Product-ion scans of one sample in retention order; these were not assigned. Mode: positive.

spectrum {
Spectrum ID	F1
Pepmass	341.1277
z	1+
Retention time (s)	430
MZ | INTENSITY
320.111 | 42
319.115 | 17
318.114 | 100
316.097 | 28
302.102 | 21
301.110 | 9
300.103 | 66
298.087 | 12
287.078 | 23
286.055 | 23
285.081 | 57
283.063 | 28
270.056 | 21
236.165 | 33
}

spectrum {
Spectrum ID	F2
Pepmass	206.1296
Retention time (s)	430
MZ | INTENSITY
206.130 | 8
191.107 | 8
162.007 | 4
143.997 | 29
125.986 | 19
120.981 | 3
102.971 | 15
84.960 | 100
}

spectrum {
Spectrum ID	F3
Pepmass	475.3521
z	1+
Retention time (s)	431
MZ | INTENSITY
239.183 | 7
238.180 | 41
222.157 | 17
221.154 | 100
221.124 | 4
207.134 | 3
206.130 | 18
193.122 | 16
179.107 | 13
164.083 | 11
151.075 | 6
}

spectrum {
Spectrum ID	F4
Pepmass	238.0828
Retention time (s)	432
MZ | INTENSITY
222.157 | 18
221.154 | 100
221.133 | 5
207.133 | 3
206.130 | 24
193.122 | 19
191.109 | 4
179.107 | 14
164.083 | 14
151.075 | 9
}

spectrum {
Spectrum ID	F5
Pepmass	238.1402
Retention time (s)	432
MZ | INTENSITY
222.157 | 17
221.154 | 100
221.133 | 6
207.136 | 4
206.130 | 22
193.122 | 17
191.106 | 4
179.107 | 15
164.083 | 12
151.075 | 8
}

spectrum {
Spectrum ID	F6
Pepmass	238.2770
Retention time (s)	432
MZ | INTENSITY
222.157 | 16
221.154 | 100
221.123 | 3
207.134 | 4
206.130 | 23
194.129 | 3
193.122 | 18
191.109 | 5
179.107 | 13
164.083 | 15
151.075 | 10
}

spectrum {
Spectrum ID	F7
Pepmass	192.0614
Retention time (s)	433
MZ | INTENSITY
163.112 | 4
151.035 | 8
146.030 | 20
133.102 | 4
130.017 | 11
129.020 | 16
128.019 | 100
118.035 | 5
110.009 | 14
105.004 | 7
100.025 | 15
86.994 | 7
82.014 | 7
59.050 | 12
}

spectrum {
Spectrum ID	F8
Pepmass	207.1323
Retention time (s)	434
MZ | INTENSITY
162.007 | 3
143.997 | 27
125.986 | 18
120.981 | 3
102.971 | 15
84.960 | 100
}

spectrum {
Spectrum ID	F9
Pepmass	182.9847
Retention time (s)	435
MZ | INTENSITY
159.969 | 14
143.997 | 17
141.960 | 10
131.974 | 23
127.017 | 12
125.988 | 9
123.082 | 11
120.982 | 4
113.964 | 56
102.972 | 16
98.985 | 31
95.087 | 4
84.960 | 100
72.938 | 4
}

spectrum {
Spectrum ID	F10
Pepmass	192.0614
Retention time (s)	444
MZ | INTENSITY
151.035 | 8
147.033 | 3
146.030 | 23
130.018 | 11
129.022 | 16
128.019 | 100
118.037 | 4
110.010 | 13
105.005 | 7
100.025 | 15
86.994 | 8
82.015 | 6
68.984 | 3
59.050 | 11
}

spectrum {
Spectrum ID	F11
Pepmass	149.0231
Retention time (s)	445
MZ | INTENSITY
149.023 | 10
146.980 | 8
146.030 | 7
128.019 | 36
124.969 | 5
123.965 | 100
118.036 | 6
105.955 | 6
105.004 | 7
100.025 | 14
89.060 | 24
87.045 | 5
86.994 | 5
64.928 | 22
}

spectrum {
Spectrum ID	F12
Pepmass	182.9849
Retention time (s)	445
MZ | INTENSITY
159.970 | 16
155.048 | 6
143.999 | 16
141.960 | 10
131.974 | 27
127.017 | 14
125.988 | 9
125.061 | 7
123.082 | 11
120.982 | 11
113.964 | 51
102.972 | 20
98.985 | 37
84.960 | 100
}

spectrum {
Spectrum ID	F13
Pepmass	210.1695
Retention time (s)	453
MZ | INTENSITY
143.997 | 23
125.986 | 12
120.981 | 4
102.971 | 17
88.953 | 10
85.964 | 4
84.960 | 100
}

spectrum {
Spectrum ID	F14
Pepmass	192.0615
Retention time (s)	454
MZ | INTENSITY
151.035 | 8
147.031 | 4
146.030 | 21
130.017 | 12
129.020 | 16
128.019 | 100
118.035 | 5
110.009 | 14
105.004 | 7
100.025 | 17
86.993 | 8
82.014 | 6
59.050 | 12
}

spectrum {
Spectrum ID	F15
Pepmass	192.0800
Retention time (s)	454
MZ | INTENSITY
192.081 | 49
151.035 | 8
147.031 | 4
146.030 | 20
130.017 | 12
129.020 | 16
128.019 | 100
118.035 | 5
110.009 | 15
105.004 | 8
100.025 | 16
86.993 | 8
82.014 | 6
59.050 | 11
}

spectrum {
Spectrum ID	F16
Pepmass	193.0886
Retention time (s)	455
MZ | INTENSITY
193.087 | 19
151.038 | 7
146.030 | 23
130.019 | 20
129.022 | 20
128.019 | 100
118.036 | 4
110.010 | 18
105.005 | 6
102.023 | 5
100.025 | 15
86.994 | 8
82.015 | 10
59.051 | 10
}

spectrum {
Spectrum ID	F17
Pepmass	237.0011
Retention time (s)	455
MZ | INTENSITY
195.100 | 17
194.097 | 100
193.086 | 5
192.081 | 18
}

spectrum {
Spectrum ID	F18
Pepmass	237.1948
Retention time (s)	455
MZ | INTENSITY
195.100 | 17
194.097 | 100
193.086 | 5
192.081 | 19
}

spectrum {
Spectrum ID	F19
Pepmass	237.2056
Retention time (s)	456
MZ | INTENSITY
195.100 | 17
194.097 | 100
193.086 | 4
192.081 | 18
}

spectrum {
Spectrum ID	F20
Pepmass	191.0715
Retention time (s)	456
MZ | INTENSITY
191.073 | 3
151.035 | 9
146.030 | 22
129.020 | 11
128.019 | 100
118.035 | 6
110.009 | 13
105.004 | 6
100.025 | 13
86.993 | 7
82.014 | 6
59.050 | 5
}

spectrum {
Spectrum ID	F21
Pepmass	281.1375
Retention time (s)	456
MZ | INTENSITY
238.106 | 14
237.102 | 100
237.079 | 5
237.069 | 3
195.100 | 8
194.097 | 54
192.081 | 8
}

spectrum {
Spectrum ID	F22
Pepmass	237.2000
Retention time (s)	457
MZ | INTENSITY
195.100 | 15
194.096 | 100
193.086 | 4
192.081 | 16
}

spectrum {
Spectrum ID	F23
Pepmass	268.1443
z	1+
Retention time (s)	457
MZ | INTENSITY
237.106 | 31
194.097 | 41
98.985 | 100
90.978 | 18
59.050 | 4
57.071 | 5
}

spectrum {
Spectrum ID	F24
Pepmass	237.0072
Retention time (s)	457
MZ | INTENSITY
195.100 | 16
194.097 | 100
193.087 | 4
192.081 | 18
}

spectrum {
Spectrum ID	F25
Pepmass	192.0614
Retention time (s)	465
MZ | INTENSITY
151.035 | 8
147.031 | 4
146.030 | 22
130.018 | 11
129.020 | 15
128.019 | 100
118.035 | 6
110.009 | 12
105.004 | 7
100.025 | 17
86.993 | 8
82.014 | 5
68.984 | 3
59.050 | 11
}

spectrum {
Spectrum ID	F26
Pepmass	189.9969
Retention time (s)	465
MZ | INTENSITY
166.981 | 10
164.983 | 8
151.035 | 8
149.025 | 5
146.030 | 22
128.019 | 100
118.035 | 4
110.009 | 13
105.004 | 6
100.025 | 14
86.993 | 7
82.014 | 5
}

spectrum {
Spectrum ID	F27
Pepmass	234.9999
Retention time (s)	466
MZ | INTENSITY
217.110 | 11
194.097 | 100
192.081 | 15
170.958 | 27
152.949 | 15
111.045 | 3
101.061 | 16
59.050 | 3
}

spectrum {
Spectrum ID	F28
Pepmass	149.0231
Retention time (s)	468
MZ | INTENSITY
149.023 | 11
146.982 | 7
146.030 | 7
128.019 | 32
124.969 | 4
123.965 | 100
118.035 | 5
105.956 | 7
105.004 | 6
100.025 | 11
89.060 | 27
82.015 | 4
73.066 | 4
64.928 | 25
}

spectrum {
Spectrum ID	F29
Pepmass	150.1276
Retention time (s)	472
MZ | INTENSITY
150.128 | 100
148.113 | 4
146.030 | 20
134.062 | 7
129.022 | 8
128.019 | 79
118.035 | 17
110.010 | 9
105.004 | 17
100.025 | 36
89.060 | 85
86.993 | 15
82.015 | 7
73.066 | 5
}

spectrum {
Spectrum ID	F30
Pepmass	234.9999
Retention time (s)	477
MZ | INTENSITY
217.107 | 26
210.179 | 3
194.097 | 100
192.083 | 12
173.082 | 5
173.014 | 4
172.980 | 3
170.958 | 35
155.071 | 6
152.947 | 24
111.045 | 4
101.060 | 33
87.045 | 5
70.067 | 3
}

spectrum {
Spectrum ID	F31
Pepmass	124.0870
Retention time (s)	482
MZ | INTENSITY
124.087 | 100
122.097 | 80
106.067 | 6
88.024 | 19
83.061 | 3
79.019 | 15
70.014 | 6
56.966 | 6
}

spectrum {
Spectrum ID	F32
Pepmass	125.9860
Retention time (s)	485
MZ | INTENSITY
124.087 | 100
124.078 | 16
124.041 | 6
84.961 | 8
81.071 | 15
58.066 | 3
}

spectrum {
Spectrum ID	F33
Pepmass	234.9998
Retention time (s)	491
MZ | INTENSITY
217.111 | 27
194.097 | 100
192.082 | 7
173.083 | 7
173.015 | 5
172.979 | 7
171.961 | 4
170.960 | 37
152.949 | 28
101.060 | 39
59.051 | 7
}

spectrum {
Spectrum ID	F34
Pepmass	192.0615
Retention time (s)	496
MZ | INTENSITY
151.035 | 8
147.033 | 4
146.032 | 23
130.018 | 13
129.022 | 16
128.019 | 100
118.037 | 5
110.010 | 13
105.005 | 8
100.025 | 16
86.994 | 8
82.014 | 5
68.984 | 3
59.050 | 11
}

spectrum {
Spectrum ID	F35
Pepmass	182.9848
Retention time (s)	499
MZ | INTENSITY
165.093 | 4
159.971 | 8
143.997 | 20
141.960 | 8
131.974 | 17
127.016 | 16
125.988 | 11
123.082 | 16
120.982 | 5
113.964 | 42
102.971 | 17
98.985 | 39
95.087 | 5
84.960 | 100
}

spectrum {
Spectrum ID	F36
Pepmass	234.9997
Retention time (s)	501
MZ | INTENSITY
217.110 | 23
194.097 | 100
192.082 | 9
191.024 | 6
191.007 | 5
173.084 | 7
170.958 | 48
156.024 | 5
155.072 | 8
152.949 | 19
105.082 | 5
101.060 | 44
80.084 | 5
59.050 | 6
}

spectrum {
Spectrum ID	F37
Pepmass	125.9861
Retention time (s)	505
MZ | INTENSITY
124.087 | 100
124.078 | 17
109.077 | 3
106.067 | 5
84.960 | 17
83.062 | 3
81.071 | 10
}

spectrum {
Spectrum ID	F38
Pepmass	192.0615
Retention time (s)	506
MZ | INTENSITY
151.035 | 9
147.031 | 3
146.030 | 22
130.017 | 11
129.022 | 15
128.019 | 100
118.035 | 4
110.010 | 13
105.004 | 8
100.025 | 16
86.994 | 7
82.015 | 7
68.984 | 3
59.050 | 11
}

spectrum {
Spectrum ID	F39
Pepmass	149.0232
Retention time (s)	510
MZ | INTENSITY
149.026 | 10
146.982 | 7
146.032 | 8
128.019 | 36
124.970 | 4
123.965 | 100
118.036 | 6
110.010 | 5
105.956 | 5
105.005 | 8
100.025 | 13
89.061 | 24
86.994 | 4
64.928 | 23
}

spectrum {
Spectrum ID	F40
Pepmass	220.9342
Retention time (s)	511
MZ | INTENSITY
111.969 | 8
96.865 | 6
92.117 | 9
90.978 | 32
87.045 | 100
84.961 | 8
71.935 | 7
}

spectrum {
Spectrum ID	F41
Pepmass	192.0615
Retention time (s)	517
MZ | INTENSITY
151.035 | 10
147.033 | 3
146.030 | 20
130.019 | 11
129.022 | 15
128.019 | 100
118.035 | 6
110.010 | 13
105.004 | 8
100.025 | 13
86.994 | 7
82.015 | 5
59.050 | 10
}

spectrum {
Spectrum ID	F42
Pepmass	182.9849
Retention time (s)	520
MZ | INTENSITY
159.971 | 10
143.997 | 17
141.960 | 5
131.976 | 13
127.017 | 13
125.987 | 9
123.081 | 17
121.103 | 4
113.964 | 36
102.972 | 15
98.985 | 31
95.087 | 5
84.960 | 100
72.939 | 5
}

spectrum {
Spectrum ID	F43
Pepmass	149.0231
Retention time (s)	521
MZ | INTENSITY
149.024 | 10
146.982 | 9
146.030 | 8
128.019 | 32
124.969 | 5
123.965 | 100
118.037 | 6
105.955 | 6
105.005 | 7
100.025 | 14
89.060 | 21
87.046 | 4
73.066 | 5
64.928 | 24
}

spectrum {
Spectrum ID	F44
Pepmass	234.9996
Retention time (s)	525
MZ | INTENSITY
217.107 | 45
194.096 | 100
193.132 | 6
192.084 | 13
173.083 | 10
173.014 | 7
172.979 | 6
170.960 | 73
152.947 | 61
152.937 | 11
113.952 | 7
101.060 | 75
66.080 | 5
}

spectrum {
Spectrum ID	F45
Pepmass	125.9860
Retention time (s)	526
MZ | INTENSITY
124.087 | 100
124.040 | 5
106.066 | 5
84.961 | 12
81.071 | 11
}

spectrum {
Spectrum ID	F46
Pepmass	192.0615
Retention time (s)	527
MZ | INTENSITY
151.035 | 9
147.033 | 4
146.030 | 24
130.018 | 10
129.022 | 14
128.019 | 100
118.037 | 5
110.010 | 12
105.005 | 8
100.025 | 16
86.994 | 8
82.014 | 6
68.984 | 3
59.050 | 9
}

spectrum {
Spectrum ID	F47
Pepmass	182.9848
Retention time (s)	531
MZ | INTENSITY
165.093 | 5
159.971 | 13
143.997 | 22
131.976 | 23
127.017 | 15
125.988 | 13
123.082 | 6
113.964 | 45
107.087 | 5
103.077 | 5
102.971 | 22
98.985 | 44
95.087 | 5
84.960 | 100
}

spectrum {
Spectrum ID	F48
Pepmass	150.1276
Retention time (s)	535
MZ | INTENSITY
150.128 | 100
148.114 | 5
146.030 | 17
134.060 | 9
129.023 | 6
128.019 | 67
118.037 | 11
110.010 | 7
105.004 | 19
100.025 | 29
89.060 | 67
86.994 | 11
82.015 | 9
68.984 | 5
}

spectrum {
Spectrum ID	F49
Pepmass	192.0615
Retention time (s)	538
MZ | INTENSITY
151.035 | 10
147.031 | 4
146.030 | 20
130.018 | 10
129.022 | 14
128.019 | 100
118.037 | 4
110.009 | 14
105.004 | 7
100.025 | 16
86.994 | 8
82.014 | 6
59.050 | 10
}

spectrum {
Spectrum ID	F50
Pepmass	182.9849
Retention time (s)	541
MZ | INTENSITY
159.971 | 12
143.998 | 23
141.960 | 4
131.976 | 15
127.017 | 13
125.988 | 6
125.061 | 4
123.082 | 16
121.102 | 5
113.964 | 37
102.972 | 14
98.985 | 45
84.960 | 100
72.939 | 5
}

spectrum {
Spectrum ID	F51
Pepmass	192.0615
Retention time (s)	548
MZ | INTENSITY
151.035 | 9
148.029 | 3
147.033 | 5
146.030 | 23
130.018 | 11
129.022 | 16
128.019 | 100
118.035 | 6
110.009 | 12
105.004 | 9
100.025 | 17
86.994 | 8
82.014 | 6
59.050 | 10
}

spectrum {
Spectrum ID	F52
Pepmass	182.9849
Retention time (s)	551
MZ | INTENSITY
167.108 | 6
159.971 | 6
155.049 | 5
143.997 | 23
131.976 | 16
127.017 | 18
125.987 | 5
125.061 | 4
123.082 | 12
113.964 | 34
102.972 | 18
102.966 | 4
98.985 | 49
84.960 | 100
}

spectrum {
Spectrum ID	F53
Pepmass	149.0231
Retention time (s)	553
MZ | INTENSITY
149.023 | 9
146.982 | 7
146.030 | 10
128.019 | 31
124.969 | 5
123.965 | 100
118.037 | 6
110.011 | 5
105.955 | 6
105.004 | 9
100.025 | 14
89.060 | 22
82.015 | 5
64.928 | 20
}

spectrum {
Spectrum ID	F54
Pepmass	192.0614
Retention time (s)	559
MZ | INTENSITY
151.035 | 10
147.033 | 4
146.030 | 21
130.017 | 11
129.022 | 14
128.019 | 100
118.035 | 5
110.010 | 13
105.004 | 7
100.025 | 16
86.993 | 7
82.014 | 6
59.050 | 9
}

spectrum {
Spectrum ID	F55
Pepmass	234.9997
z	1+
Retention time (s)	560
MZ | INTENSITY
217.110 | 33
194.096 | 100
193.133 | 8
192.083 | 15
173.083 | 9
170.960 | 66
152.949 | 48
147.119 | 8
101.060 | 54
}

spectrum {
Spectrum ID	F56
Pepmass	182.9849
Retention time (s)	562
MZ | INTENSITY
159.971 | 12
155.049 | 5
143.997 | 24
141.960 | 6
131.976 | 13
127.017 | 17
125.988 | 10
123.081 | 9
120.982 | 6
113.965 | 34
102.971 | 18
98.985 | 42
95.087 | 12
84.960 | 100
}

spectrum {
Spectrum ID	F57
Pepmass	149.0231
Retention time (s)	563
MZ | INTENSITY
149.023 | 11
146.980 | 8
146.030 | 8
135.106 | 4
128.019 | 34
124.969 | 5
123.965 | 100
118.035 | 7
105.955 | 7
105.004 | 7
100.025 | 15
89.060 | 22
82.015 | 4
64.928 | 23
}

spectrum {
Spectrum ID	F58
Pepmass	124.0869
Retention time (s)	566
MZ | INTENSITY
124.087 | 99
122.097 | 100
106.067 | 6
88.024 | 20
79.019 | 19
56.966 | 8
}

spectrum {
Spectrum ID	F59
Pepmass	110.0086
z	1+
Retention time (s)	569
MZ | INTENSITY
108.081 | 100
83.062 | 9
70.066 | 15
69.046 | 37
}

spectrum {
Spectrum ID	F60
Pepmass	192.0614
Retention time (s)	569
MZ | INTENSITY
151.035 | 8
146.030 | 24
130.018 | 11
129.022 | 16
128.019 | 100
118.035 | 6
110.010 | 11
105.004 | 9
100.025 | 18
86.994 | 6
82.014 | 6
59.050 | 10
}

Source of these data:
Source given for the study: Law enforcement seizures, Powder
Preparation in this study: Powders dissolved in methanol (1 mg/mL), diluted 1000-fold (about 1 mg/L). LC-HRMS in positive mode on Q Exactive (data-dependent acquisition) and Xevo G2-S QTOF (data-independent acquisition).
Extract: methanol
Material: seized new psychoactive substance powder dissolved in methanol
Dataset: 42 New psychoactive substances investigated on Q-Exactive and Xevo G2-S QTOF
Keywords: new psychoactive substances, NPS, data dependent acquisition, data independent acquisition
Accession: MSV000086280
